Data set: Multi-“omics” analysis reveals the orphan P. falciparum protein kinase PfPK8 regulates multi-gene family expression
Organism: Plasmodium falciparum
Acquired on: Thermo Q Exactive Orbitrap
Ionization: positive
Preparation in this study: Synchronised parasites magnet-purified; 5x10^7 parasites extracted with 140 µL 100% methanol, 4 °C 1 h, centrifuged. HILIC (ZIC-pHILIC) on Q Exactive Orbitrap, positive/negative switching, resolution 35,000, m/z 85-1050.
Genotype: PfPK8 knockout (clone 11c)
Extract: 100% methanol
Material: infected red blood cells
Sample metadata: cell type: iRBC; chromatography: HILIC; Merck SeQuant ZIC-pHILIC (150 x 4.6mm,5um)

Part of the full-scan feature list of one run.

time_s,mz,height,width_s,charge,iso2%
217,602.520,1.7e6,16,-,-
218,603.533,6.2e6,18,1,-
218,815.562,4.4e6,15,-,-
218,816.573,4.3e6,15,1,30
218,840.573,2.7e6,16,1,-
218,842.588,2.2e6,15,1,18
218,778.560,2.2e6,15,1,-
218,773.532,1.9e6,15,1,-
218,780.574,1.8e6,16,1,-
218,625.517,1.6e6,13,1,-
218,752.543,1.3e6,14,1,16
219,792.574,2.6e7,16,1,-
219,577.517,8.5e6,18,1,-
219,601.517,4.2e6,16,-,-
219,575.502,3.7e6,15,-,-
219,775.547,2.8e6,16,-,-
219,599.502,2.5e6,14,1,-
219,776.547,2.4e6,15,1,-
219,747.516,1.8e6,14,1,-
219,573.486,1.7e6,14,1,-
219,88.064,1.5e6,15,-,-
219,771.516,1.4e6,15,1,-
219,87.840,1.3e6,9,-,-
220,766.559,2.6e7,15,1,-
220,790.558,2.3e7,16,1,-
220,788.543,1.8e7,16,1,-
220,764.543,1.5e7,14,1,-
220,814.558,9.0e6,15,-,-
220,794.587,8.6e6,17,1,-
220,762.528,8.4e6,15,-,-
220,749.532,3.1e6,15,1,-
220,738.527,1.6e6,13,1,-
220,85.173,1.5e6,14,-,-
220,839.561,1.5e6,14,-,-
223,786.527,7.3e6,16,1,-
223,838.557,3.2e6,17,-,-
223,836.542,2.9e6,14,1,-
223,576.505,1.4e6,15,-,-
224,812.543,9.3e6,16,1,-
224,810.527,3.7e6,13,1,-
